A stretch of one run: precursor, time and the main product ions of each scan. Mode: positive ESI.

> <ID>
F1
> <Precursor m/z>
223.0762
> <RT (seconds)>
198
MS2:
77.0071  73
79.0223  20
95.0213  20
105.0053  366
105.0413  23
109.0494  45
110.0557  31
138.0300  21
144.0410  19
150.0909  34
151.0993  916
152.1021  98
164.1087  24
221.1832  1000

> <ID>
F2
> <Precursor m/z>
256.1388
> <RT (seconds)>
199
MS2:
67.0222  128
70.0332  114
73.9920  508
81.0024  793
95.0559  849
105.0418  1000
116.0442  160
123.0542  593
124.0143  369
134.0559  206
151.0994  594
164.1095  155
183.1287  163
254.2146  360

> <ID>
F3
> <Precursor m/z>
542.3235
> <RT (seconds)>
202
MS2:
127.0067  317
145.0185  74
184.0701  58
185.0774  990
186.0836  267
230.0784  49
403.2339  63
421.2433  134
480.3207  50
496.3164  63
498.3313  1000
499.3356  287
500.3320  79
502.3062  47

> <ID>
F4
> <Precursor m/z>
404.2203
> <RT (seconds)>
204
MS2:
96.9990  113
116.0437  182
121.0386  120
128.0447  118
188.0712  211
194.0612  1000
195.0644  113
212.0731  192
214.0894  354
220.0630  173
242.0860  420
260.0978  585
278.1084  245
338.1853  134

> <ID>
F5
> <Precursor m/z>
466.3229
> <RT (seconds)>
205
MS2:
95.0311  334
113.0429  35
113.0698  44
144.0562  44
186.0857  31
235.1269  31
251.1626  27
363.2556  1000
364.2571  263
365.2643  27
407.2527  25
422.3309  495
423.3337  141
424.3376  25

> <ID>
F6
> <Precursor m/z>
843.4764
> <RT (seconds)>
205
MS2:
194.0611  60
242.0860  64
260.0978  78
260.1707  33
278.1094  54
338.1851  130
339.1881  32
386.2094  220
387.2122  46
404.2203  1000
405.2246  226
406.2264  40
422.2315  259
423.2346  66

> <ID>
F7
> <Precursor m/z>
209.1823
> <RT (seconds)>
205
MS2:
69.0119  142
139.0982  1000
140.1018  65
209.1827  884

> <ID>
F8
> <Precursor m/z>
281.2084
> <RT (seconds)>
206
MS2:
97.0467  97
110.0561  14
115.0484  80
151.0994  76
165.1172  13
167.1322  595
168.1353  55
193.1138  11
211.1258  15
221.1834  1000
222.1866  123
223.1896  12
281.2084  623

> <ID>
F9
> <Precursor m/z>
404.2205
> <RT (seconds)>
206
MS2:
97.0000  149
105.0416  213
116.0434  245
121.0396  138
127.0105  145
144.0560  594
194.0616  1000
214.0886  345
223.0474  232
241.0585  346
242.0853  263
259.0699  277
260.0972  489
261.1073  169

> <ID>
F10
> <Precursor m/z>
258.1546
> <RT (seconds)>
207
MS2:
70.0330  194
73.9920  554
89.0115  379
99.0144  185
105.0432  235
116.0435  447
124.0133  778
134.0563  404
144.0563  358
152.0388  239
167.0630  715
168.0616  157
171.0408  285
256.1754  1000

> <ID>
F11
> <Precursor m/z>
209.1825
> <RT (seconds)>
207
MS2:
69.0115  141
91.0256  38
103.0253  46
105.0184  33
105.0416  54
110.0559  45
127.0089  50
134.0706  34
139.0981  776
140.0985  50
148.0825  32
153.1128  36
207.1658  33
209.1823  1000

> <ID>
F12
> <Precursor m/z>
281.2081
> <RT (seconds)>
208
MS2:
97.0467  178
98.0505  11
110.0551  14
165.1159  20
167.1321  462
168.1351  46
207.1299  11
211.1257  170
212.1287  17
221.1832  39
225.1417  14
233.1004  6
235.1996  25
281.2083  1000

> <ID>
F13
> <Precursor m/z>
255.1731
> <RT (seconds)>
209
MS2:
60.9774  25
89.0118  420
90.0150  18
91.0080  18
97.0471  21
110.0560  36
124.0734  27
137.0825  34
167.1321  36
180.1412  58
185.0900  46
193.1499  28
207.1666  33
255.1732  1000

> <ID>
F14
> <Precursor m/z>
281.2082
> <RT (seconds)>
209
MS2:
97.0466  201
139.0981  173
143.0482  27
144.0564  440
145.0596  51
165.1161  24
167.1323  567
168.1359  45
211.1260  154
221.1826  66
233.0995  29
235.2016  24
261.0957  26
281.2084  1000

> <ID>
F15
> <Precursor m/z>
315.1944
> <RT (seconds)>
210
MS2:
79.0232  9
97.0470  16
103.0256  14
105.0416  292
106.0452  21
110.0560  7
165.1159  7
201.1195  133
202.1225  14
211.1261  64
212.1294  7
255.1698  9
269.1861  12
315.1946  1000

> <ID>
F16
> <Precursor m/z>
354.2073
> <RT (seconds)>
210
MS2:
97.0467  41
115.0483  54
117.0430  26
143.0481  23
144.0565  996
145.0598  112
151.0990  70
211.1256  1000
212.1285  99
213.1299  11
294.1832  24
354.2077  296

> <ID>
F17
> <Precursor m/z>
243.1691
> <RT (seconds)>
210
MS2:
79.0219  99
103.0252  72
105.0412  1000
106.0453  65
144.0565  110
168.0584  89
169.0631  70
170.0751  193
171.0777  229
172.0546  177
173.0871  137
226.1423  75
241.1596  145
243.1694  612

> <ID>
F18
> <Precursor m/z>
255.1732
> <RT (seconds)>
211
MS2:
60.9774  28
89.0118  635
90.0149  31
109.0483  24
110.0562  52
124.0733  32
127.0062  33
137.0827  55
167.1322  46
180.1410  73
185.0900  48
193.1500  36
207.1663  42
255.1734  1000

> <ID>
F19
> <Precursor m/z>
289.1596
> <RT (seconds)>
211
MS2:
79.0224  17
89.0118  393
90.0152  20
103.0259  34
105.0416  412
106.0451  32
109.0481  19
185.0879  15
200.1111  23
201.1182  23
214.1284  44
227.1367  16
241.1528  20
289.1596  1000

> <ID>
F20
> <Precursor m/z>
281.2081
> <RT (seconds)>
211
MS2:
97.0468  130
109.0484  12
110.0559  19
123.0653  16
139.0980  8
144.0566  19
165.1164  33
167.1322  195
168.1352  17
193.1503  18
211.1256  299
212.1285  29
235.2000  28
281.2084  1000

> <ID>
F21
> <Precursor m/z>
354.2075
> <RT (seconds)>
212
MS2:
105.0403  61
127.0068  118
133.0746  43
144.0566  1000
145.0601  92
167.1310  70
211.1259  671
212.1304  56
238.1177  45
278.0664  67
281.2139  42
352.2064  80
352.2497  67
354.2082  318

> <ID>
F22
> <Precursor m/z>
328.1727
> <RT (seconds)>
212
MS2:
89.0119  112
105.0416  32
117.0428  25
143.0481  28
144.0566  1000
145.0601  89
155.0372  15
185.0900  577
186.0929  51
187.0864  20
199.1034  19
241.1175  14
269.1869  20
328.1727  167

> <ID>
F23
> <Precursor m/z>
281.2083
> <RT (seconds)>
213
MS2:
97.0467  149
105.0414  42
123.0658  28
144.0571  31
165.1167  39
167.1318  243
168.1347  27
192.0820  30
193.1507  40
211.1258  307
212.1280  32
221.1823  48
264.1374  39
281.2081  1000

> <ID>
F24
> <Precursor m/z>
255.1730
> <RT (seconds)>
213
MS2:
79.0224  44
89.0116  202
97.0465  93
103.0252  88
105.0416  1000
110.0556  86
124.0130  86
149.0728  65
153.1148  59
185.0881  42
201.1194  526
202.1236  54
205.1400  52
255.1734  397

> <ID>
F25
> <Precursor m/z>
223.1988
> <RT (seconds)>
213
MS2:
83.0300  170
96.0524  16
97.0467  178
105.0449  17
119.0342  15
126.0293  19
138.0306  36
150.1025  25
151.1036  19
153.1152  562
154.1191  64
167.1319  464
168.1363  26
223.1987  1000

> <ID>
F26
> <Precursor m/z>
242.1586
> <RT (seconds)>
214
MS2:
93.0421  99
95.0325  75
103.0260  1000
105.0423  525
116.0449  151
121.0025  322
130.0388  71
131.0251  222
158.0729  65
170.0730  414
174.0687  151
202.0664  202
226.1410  135
240.1612  104

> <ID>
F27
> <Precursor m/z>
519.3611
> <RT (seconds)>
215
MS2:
73.9912  110
116.0435  1000
134.0563  521
137.0360  90
144.0589  149
185.0778  169
215.1252  166
242.1587  190
260.1713  789
261.1766  81
273.1292  95
344.1750  89
421.2475  172
480.3203  110

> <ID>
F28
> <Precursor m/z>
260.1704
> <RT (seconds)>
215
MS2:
70.0326  243
73.9917  1000
88.0453  136
99.0147  151
105.0418  335
106.0449  158
116.0435  551
127.0854  68
134.0563  403
187.1011  66
188.1050  105
229.1050  181
257.1853  53
258.1883  346

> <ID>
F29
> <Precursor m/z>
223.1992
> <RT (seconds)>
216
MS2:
83.0297  154
97.0470  88
105.0420  24
124.0713  31
138.0898  29
140.1168  12
144.0553  13
151.1000  19
153.1150  951
154.1184  99
167.1323  125
178.0103  102
206.0444  65
223.1994  1000

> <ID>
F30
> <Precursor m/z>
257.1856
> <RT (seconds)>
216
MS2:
73.9916  26
79.0231  25
83.0295  34
103.0252  34
105.0415  883
106.0449  59
116.0432  23
124.0128  44
153.1155  60
185.0865  45
187.1024  481
188.1053  54
255.1723  68
257.1858  1000

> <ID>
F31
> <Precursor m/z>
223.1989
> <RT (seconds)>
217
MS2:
83.0295  214
84.0323  9
96.0384  9
153.1151  798
154.1183  63
223.1991  1000

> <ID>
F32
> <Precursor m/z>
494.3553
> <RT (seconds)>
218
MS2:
95.0316  176
113.0433  355
144.0566  77
185.0774  66
186.0732  75
265.1420  40
279.1558  75
391.2876  1000
392.2905  279
450.3637  849
451.3672  275
452.3653  45
471.1845  84
492.2664  42

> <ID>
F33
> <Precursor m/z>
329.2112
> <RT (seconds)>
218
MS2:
103.0241  33
105.0421  369
121.0012  37
143.0600  29
144.0560  184
147.0561  53
165.1154  135
166.1216  26
185.0869  58
207.1309  73
225.1437  40
269.1848  30
327.1908  117
329.2108  1000

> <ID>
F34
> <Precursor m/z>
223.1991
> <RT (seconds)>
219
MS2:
83.0298  219
84.0314  10
96.0385  12
110.0552  30
124.0739  11
151.1051  11
153.1151  869
154.1187  74
165.1151  12
167.1325  10
223.1991  1000

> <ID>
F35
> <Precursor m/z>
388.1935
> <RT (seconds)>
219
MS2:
97.0472  50
103.0253  15
107.0217  12
116.0441  13
117.0424  21
131.0227  20
143.0480  24
144.0199  16
144.0565  819
145.0597  95
245.1122  1000
246.1147  150
247.1172  13
388.1932  243

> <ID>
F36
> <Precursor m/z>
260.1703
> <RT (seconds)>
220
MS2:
70.0327  154
73.9915  719
88.0451  274
99.0158  135
105.0414  600
106.0450  348
116.0434  800
127.0866  165
134.0555  1000
170.0746  133
171.0434  124
188.1065  125
257.1859  94
258.1889  778

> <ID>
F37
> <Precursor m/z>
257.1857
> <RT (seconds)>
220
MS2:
73.9916  21
79.0226  30
103.0272  50
105.0414  880
106.0451  72
116.0435  58
124.0126  87
134.0557  66
153.1165  119
171.0408  43
187.1028  228
188.1056  32
255.1740  45
257.1853  1000

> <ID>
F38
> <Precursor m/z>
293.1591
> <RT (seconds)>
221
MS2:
79.0224  27
83.0290  18
91.0243  31
103.0258  58
105.0415  779
106.0451  62
143.0484  14
144.0564  276
153.1151  182
187.1024  122
188.1053  15
200.1107  14
221.1834  19
291.1719  1000

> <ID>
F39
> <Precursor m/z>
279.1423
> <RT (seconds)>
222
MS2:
91.0235  143
105.0410  339
109.0727  149
117.0430  162
121.0741  212
148.0154  602
170.0733  165
181.0548  157
205.0658  140
209.0885  1000
210.0871  122
217.1017  127
218.0966  169
279.1450  210

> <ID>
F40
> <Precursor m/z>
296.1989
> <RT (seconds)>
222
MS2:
105.0405  95
106.0457  48
128.0421  50
144.0564  1000
145.0589  99
145.0778  50
153.1144  548
154.1192  46
167.1315  61
205.0658  76
230.1217  64
233.1721  62
294.1816  47
296.2003  99

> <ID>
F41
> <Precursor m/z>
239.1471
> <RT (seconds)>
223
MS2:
79.0243  97
91.0243  206
93.0415  74
97.0466  400
98.9467  85
99.0167  90
105.0409  149
119.0583  129
131.0594  69
161.1131  72
167.1317  1000
168.1358  126
177.1056  78
237.2151  718

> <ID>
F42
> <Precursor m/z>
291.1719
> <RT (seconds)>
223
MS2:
79.0231  55
91.0256  42
93.0401  25
103.0252  69
105.0161  25
105.0416  1000
106.0447  74
130.0391  47
145.0786  31
187.1021  175
201.1101  33
230.1221  24
289.1598  32
291.1715  869

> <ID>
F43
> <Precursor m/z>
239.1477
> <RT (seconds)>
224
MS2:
69.0375  109
79.0223  66
81.0381  80
91.0249  67
93.0407  182
95.0560  79
97.0463  833
105.0418  139
119.0579  94
121.0745  172
161.1088  72
167.1321  985
168.1356  110
237.2157  1000

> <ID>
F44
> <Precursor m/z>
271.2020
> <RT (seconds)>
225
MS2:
79.0229  14
97.0467  50
103.0256  21
105.0417  477
106.0449  34
110.0562  21
167.1319  31
180.1410  7
201.1193  575
202.1225  67
269.1854  9
271.2023  1000

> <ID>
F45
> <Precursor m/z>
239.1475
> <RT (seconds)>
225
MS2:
97.0468  323
98.0501  21
110.0558  15
167.1322  1000
168.1353  116
237.2157  975

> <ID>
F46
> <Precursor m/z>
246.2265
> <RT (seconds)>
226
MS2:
81.0386  105
91.0237  93
93.0144  107
93.0410  115
95.0307  353
97.0108  233
105.0414  128
121.0130  666
121.0392  179
132.0776  132
139.0258  1000
189.1201  119
198.1036  497
246.2264  114

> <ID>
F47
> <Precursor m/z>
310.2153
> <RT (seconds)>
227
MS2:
97.0469  49
117.0429  21
143.0490  27
144.0566  905
145.0601  75
155.0371  11
167.1322  1000
168.1353  83
310.2154  265

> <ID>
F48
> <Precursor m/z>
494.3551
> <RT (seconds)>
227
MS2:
95.0311  423
105.0409  75
113.0444  72
123.0889  64
144.0527  80
185.0757  146
262.0939  75
292.1397  159
345.1099  79
391.2871  1000
392.2907  253
450.3619  550
451.3685  242
491.2637  88

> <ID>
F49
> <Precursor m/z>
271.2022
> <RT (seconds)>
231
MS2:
79.0233  21
97.0471  47
103.0256  27
105.0416  494
106.0454  31
109.0733  14
110.0564  22
121.0748  12
124.0736  21
165.1163  11
167.1323  102
201.1191  183
202.1229  17
271.2021  1000

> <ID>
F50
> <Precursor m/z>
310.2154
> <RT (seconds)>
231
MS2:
97.0471  75
105.0408  12
106.0449  16
117.0424  33
143.0484  36
144.0564  1000
145.0594  89
167.1319  913
168.1359  80
307.1969  11
307.2617  18
308.1983  35
308.2657  45
310.2152  171

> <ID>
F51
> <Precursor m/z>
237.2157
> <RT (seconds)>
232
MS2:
97.0469  237
110.0558  18
121.0021  8
124.0732  8
167.1321  727
168.1358  58
237.2157  1000

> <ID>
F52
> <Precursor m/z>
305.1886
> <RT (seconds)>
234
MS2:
79.0226  19
95.0188  10
103.0255  16
105.0415  560
106.0438  42
110.0549  20
144.0558  10
165.1195  11
200.1133  23
201.1195  159
202.1232  15
214.1276  19
303.1762  25
305.1888  1000

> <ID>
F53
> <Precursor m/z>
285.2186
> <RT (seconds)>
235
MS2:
79.0228  8
103.0255  14
105.0416  258
106.0452  19
111.0640  35
123.0650  8
124.0732  11
138.0903  22
179.1331  9
181.1493  68
215.1359  118
216.1396  16
244.1892  14
285.2188  1000

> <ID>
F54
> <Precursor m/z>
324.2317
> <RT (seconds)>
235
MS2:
111.0639  43
117.0424  22
143.0480  19
144.0564  871
145.0598  85
181.1488  1000
182.1521  93
324.2317  347

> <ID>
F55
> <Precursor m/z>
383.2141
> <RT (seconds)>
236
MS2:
72.0498  29
86.0668  49
97.0468  221
105.0406  44
107.0588  33
144.0567  1000
145.0592  98
201.1116  34
205.0491  50
240.1329  275
241.1347  48
381.2136  29
381.2965  29
383.2110  222

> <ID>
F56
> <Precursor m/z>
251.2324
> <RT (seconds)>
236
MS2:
111.0641  200
112.0674  13
124.0735  10
138.0903  6
140.1184  12
181.1491  451
182.1522  43
210.2026  15
231.1215  5
251.2323  1000

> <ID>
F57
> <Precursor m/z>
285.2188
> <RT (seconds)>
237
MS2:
103.0257  19
105.0416  278
106.0452  19
111.0640  32
119.0227  20
138.0910  21
147.0202  71
167.0114  191
179.1321  12
181.1483  72
215.1363  123
216.1401  17
244.1900  17
285.2187  1000

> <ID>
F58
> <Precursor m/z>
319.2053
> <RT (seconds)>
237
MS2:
79.0218  9
103.0266  19
105.0415  326
106.0451  29
111.0637  10
123.0645  11
124.0734  46
215.1362  102
216.1380  8
228.1458  11
248.1461  8
278.1751  20
317.1904  8
319.2051  1000

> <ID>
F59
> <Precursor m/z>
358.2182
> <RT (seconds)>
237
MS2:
105.0418  72
111.0636  13
117.0424  23
143.0484  18
144.0564  889
145.0598  88
155.0362  11
213.1225  13
215.1360  1000
216.1394  160
272.1502  37
273.1555  12
356.2118  28
358.2177  431

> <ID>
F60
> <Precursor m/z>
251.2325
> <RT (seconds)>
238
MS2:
86.0665  11
111.0641  225
112.0673  13
119.0588  6
124.0747  14
138.0907  8
140.1192  10
164.1223  6
181.1491  502
182.1517  48
210.2031  20
231.1201  12
251.2324  1000

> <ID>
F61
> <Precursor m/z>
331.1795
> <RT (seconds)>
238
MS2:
145.0400  92
161.0724  91
171.0587  195
188.0619  66
203.0877  1000
204.0896  86
215.0884  157
227.1251  73
229.1037  99
269.1752  68
285.1683  63
287.1865  113
315.1832  85
331.1795  253

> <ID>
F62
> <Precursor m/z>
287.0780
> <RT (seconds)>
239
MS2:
91.0243  21
103.0263  28
105.0415  337
106.0456  36
111.0650  32
119.0218  19
144.0568  55
147.0221  33
167.0115  124
181.1495  82
215.1361  161
285.0612  19
285.2185  1000
287.0777  22

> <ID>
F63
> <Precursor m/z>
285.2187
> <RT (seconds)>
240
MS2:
73.9914  55
105.0414  497
106.0449  23
111.0644  41
116.0428  38
138.0896  40
144.0559  38
152.0334  23
181.1504  74
201.1195  31
213.1217  54
215.1354  125
283.2040  173
285.2185  1000

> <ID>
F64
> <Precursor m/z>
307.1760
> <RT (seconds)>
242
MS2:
103.0263  56
105.0422  728
121.0030  52
130.0245  58
144.0565  458
167.1328  411
197.1124  55
201.1175  158
238.0555  55
276.1921  216
277.1991  60
294.2049  90
305.1888  1000
307.1729  88

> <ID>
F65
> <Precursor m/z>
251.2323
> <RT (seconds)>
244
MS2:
79.0226  24
97.0459  41
111.0638  187
119.0573  45
124.0719  24
147.0586  24
167.1322  120
179.1337  97
181.1493  455
182.1522  42
209.1129  25
220.1886  30
249.2172  78
251.2323  1000

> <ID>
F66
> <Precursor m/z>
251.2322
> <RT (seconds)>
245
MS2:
97.0471  132
98.0511  15
105.0411  32
110.0565  21
111.0635  33
117.0412  18
147.0564  23
167.1321  217
168.1355  33
179.1353  23
181.1488  334
182.1542  28
231.1201  47
251.2325  1000

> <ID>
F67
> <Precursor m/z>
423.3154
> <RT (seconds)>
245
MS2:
81.0386  234
95.0553  102
105.0406  135
130.0585  96
130.0957  115
137.1086  171
144.0550  195
151.0847  96
219.1533  131
280.1014  80
323.2062  96
361.3112  86
363.2892  157
423.3142  1000

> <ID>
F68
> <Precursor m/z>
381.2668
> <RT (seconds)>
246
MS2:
97.0470  55
144.0564  127
167.1323  584
168.1362  89
195.0952  64
213.1039  44
219.1662  36
221.1846  34
241.1565  71
265.1763  822
266.1788  167
283.1880  836
284.1901  129
381.2660  1000

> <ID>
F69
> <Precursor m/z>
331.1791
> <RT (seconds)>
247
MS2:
105.0416  458
144.0563  87
179.1327  134
187.0564  122
203.0878  1000
204.0908  89
215.0881  208
225.1138  100
229.1066  144
243.1239  105
261.1279  89
285.1714  113
287.1868  128
331.1803  812

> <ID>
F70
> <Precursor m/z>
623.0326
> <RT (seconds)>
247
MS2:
289.9311  50
331.9409  70
353.9476  47
393.9619  186
413.9727  104
415.9640  86
455.9809  159
457.9791  59
475.9895  160
477.9851  258
540.0044  793
541.0073  83
558.0164  242
623.0314  1000

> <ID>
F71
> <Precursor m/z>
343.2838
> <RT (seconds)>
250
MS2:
105.0422  191
109.0741  49
130.0404  57
144.0557  215
183.1532  76
201.1198  133
213.1211  44
218.0791  44
240.2157  1000
241.2200  148
246.0775  33
255.1696  125
256.1734  46
312.0503  82

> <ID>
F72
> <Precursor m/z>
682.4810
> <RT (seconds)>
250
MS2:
137.0347  15
145.0215  20
333.1916  18
364.2415  16
373.1870  46
579.4150  172
580.4230  71
595.4128  20
622.0278  53
623.3970  20
638.4893  1000
639.4929  453
640.4931  128
682.4800  291

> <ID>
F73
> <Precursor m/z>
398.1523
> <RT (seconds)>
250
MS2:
89.0125  195
105.0405  336
144.0563  264
200.1800  347
233.1741  214
257.1960  216
264.0515  309
269.0583  298
282.0612  403
283.0683  473
328.0710  362
338.1534  609
339.1393  221
398.1520  1000

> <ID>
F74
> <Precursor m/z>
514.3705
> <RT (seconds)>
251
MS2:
95.0557  13
144.0778  62
162.0903  12
236.1328  1000
237.1367  107
238.1377  11
425.2812  20
452.3690  15
478.3463  39
479.3535  15
496.3592  388
497.3620  120
498.3660  25
514.3704  927

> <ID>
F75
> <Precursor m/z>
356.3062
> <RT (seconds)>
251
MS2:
95.0564  25
105.0419  35
140.0833  23
144.0575  40
154.0992  146
159.0968  22
172.1116  137
187.1279  20
210.1663  85
228.1784  1000
229.1800  105
230.1853  25
288.1369  28
354.2339  26

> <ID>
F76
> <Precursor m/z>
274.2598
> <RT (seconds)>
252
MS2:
70.0322  27
88.0458  94
102.0622  32
105.0437  14
106.0577  95
147.0925  5
212.2193  12
230.2305  29
243.0864  7
256.2486  178
257.2513  24
272.2058  20
274.2596  1000

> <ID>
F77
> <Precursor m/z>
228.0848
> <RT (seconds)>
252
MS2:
127.0068  176
174.0340  35
184.0566  42
196.0562  128
197.0597  36
198.0361  291
199.0428  135
210.0738  96
211.0789  70
212.0515  550
213.0594  565
214.0630  67
226.0698  80
228.0851  1000

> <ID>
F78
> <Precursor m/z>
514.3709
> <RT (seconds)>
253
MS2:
131.0595  15
133.0772  14
144.0771  37
185.0768  23
236.1330  951
237.1370  130
452.3627  19
478.3492  38
479.3514  16
496.3605  380
497.3642  172
498.3687  23
512.3082  15
514.3707  1000

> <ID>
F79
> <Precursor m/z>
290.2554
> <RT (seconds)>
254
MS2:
74.0274  15
79.0230  17
88.0454  194
105.0418  26
118.0594  75
122.0555  26
133.0759  11
147.0896  13
228.2133  16
242.2311  1000
243.2342  119
244.2409  13
272.2442  35
290.2553  373

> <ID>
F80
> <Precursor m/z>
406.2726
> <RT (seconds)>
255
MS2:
96.0149  196
109.0001  52
126.0290  258
127.0126  45
144.0416  1000
145.0448  87
167.1308  47
191.1604  46
265.1771  58
283.1873  49
292.2132  72
304.2158  110
322.2280  280
323.2291  102

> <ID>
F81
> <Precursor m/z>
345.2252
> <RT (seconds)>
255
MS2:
91.0243  94
105.0412  621
109.0732  113
124.0746  81
144.0561  401
201.1199  287
225.1115  97
240.2155  107
243.1682  77
269.1817  95
312.1861  226
328.2591  138
343.2639  217
345.2245  1000

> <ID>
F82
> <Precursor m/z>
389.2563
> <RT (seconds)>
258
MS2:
95.0563  295
115.0232  538
139.0266  275
143.0208  391
144.0041  173
161.0333  296
198.2023  336
210.2031  1000
211.2066  179
228.2138  383
278.1973  284
353.2328  370
371.2457  783
372.2459  194

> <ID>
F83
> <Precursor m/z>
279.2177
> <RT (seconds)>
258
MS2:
79.0230  97
81.0396  187
86.0654  108
88.0815  101
93.0396  117
95.0563  196
98.9447  85
121.0761  80
137.0823  335
139.0979  115
173.1086  78
207.1657  600
209.1823  327
277.2494  1000

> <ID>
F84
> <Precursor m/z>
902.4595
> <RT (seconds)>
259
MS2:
144.0778  44
200.1107  17
298.0928  38
478.1639  23
480.3643  1000
481.3676  286
482.3713  56
498.3765  120
499.3800  23
722.3929  17
740.4021  683
741.4070  306
742.4109  64
902.4570  281

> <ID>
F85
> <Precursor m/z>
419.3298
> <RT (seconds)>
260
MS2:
86.0657  96
105.0416  202
135.0925  90
137.0208  332
144.0565  547
145.0612  79
149.1090  84
167.1311  127
212.0735  720
213.0773  103
277.1553  1000
278.1607  188
347.2863  188
365.2926  69

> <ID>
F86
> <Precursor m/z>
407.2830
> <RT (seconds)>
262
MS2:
97.0472  30
130.0245  33
144.0557  31
167.1322  496
168.1346  85
195.0942  57
213.1044  41
265.1767  825
266.1799  130
283.1885  693
284.1926  130
335.2115  28
351.1720  30
407.2834  1000

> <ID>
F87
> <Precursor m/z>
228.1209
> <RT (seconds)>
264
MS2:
77.0067  23
79.0224  71
96.0511  45
103.0259  109
105.0177  18
105.0416  1000
106.0453  62
108.0530  92
127.0070  17
136.0508  42
137.0566  16
200.1239  213
201.1271  25
228.1207  114

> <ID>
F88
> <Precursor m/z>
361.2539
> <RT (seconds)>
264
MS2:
103.0263  11
105.0416  206
106.0451  12
123.0652  12
124.0731  32
144.0569  8
166.1242  7
214.1279  59
215.1299  9
257.1852  52
258.1884  10
278.1781  19
359.2397  24
361.2542  1000

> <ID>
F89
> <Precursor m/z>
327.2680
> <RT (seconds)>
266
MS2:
105.0416  161
106.0447  15
124.0731  53
138.0906  16
153.1138  16
180.1408  23
193.1499  10
223.1997  48
228.1452  22
244.1919  18
257.1862  66
269.1850  10
271.2016  10
327.2682  1000

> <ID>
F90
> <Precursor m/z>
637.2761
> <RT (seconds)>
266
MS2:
98.9554  17
154.9870  197
172.9999  43
211.0188  29
229.0308  47
234.9600  39
237.2051  18
247.0422  26
290.9896  18
311.2461  1000
312.2504  207
313.2527  26
359.2482  34
447.2447  23

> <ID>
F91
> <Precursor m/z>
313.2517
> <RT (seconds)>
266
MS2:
95.0306  31
95.0568  21
105.0419  16
109.0739  15
131.0593  15
159.0955  15
165.1160  34
173.0858  154
213.1091  14
243.1701  414
244.1727  55
253.1798  15
311.2397  20
313.2520  1000

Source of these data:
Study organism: Several mushrooms species
Mass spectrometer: impact HD
Run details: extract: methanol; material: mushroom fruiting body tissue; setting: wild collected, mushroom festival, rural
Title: Mount Pisgah Mushrooms 2019 Samples
